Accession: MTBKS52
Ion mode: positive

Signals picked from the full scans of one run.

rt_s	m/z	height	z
1030	844.659	2.9e1	-
1030	558.490	2.6e1	-
1030	731.731	2.2e1	-
1031	644.618	7.2e1	1
1031	651.663	5.9e1	-
1031	701.416	5.0e1	1
1031	535.506	4.3e1	-
1031	273.171	2.6e1	-
1031	609.609	7.2e1	-
1031	619.602	7.0e1	-
1031	589.550	5.3e1	-
1031	643.592	4.6e1	-
1031	681.485	4.0e1	-
1031	509.493	3.0e1	-
1031	762.588	2.6e1	-
1031	504.457	2.6e1	-
1031	722.498	2.0e1	-
1032	616.577	7.7e1	-
1032	603.564	7.4e1	-
1032	601.547	6.4e1	-
1032	399.313	5.3e1	-
1032	357.272	4.6e1	-
1032	391.298	3.3e1	-
1032	709.744	2.6e1	-
1032	514.542	2.3e1	-
1032	440.381	2.1e1	-
1032	607.589	7.4e1	-
1032	581.576	5.8e1	-
1032	631.600	5.7e1	-
1032	677.674	5.3e1	-
1032	597.616	4.5e1	-
1032	413.281	4.4e1	-
1032	625.654	3.2e1	-
1032	518.471	3.1e1	-
1032	741.716	1.9e1	-
1033	659.634	3.7e1	-
1033	593.576	7.2e1	-
1033	635.637	6.7e1	-
1033	524.519	6.2e1	-
1033	600.553	4.9e1	-
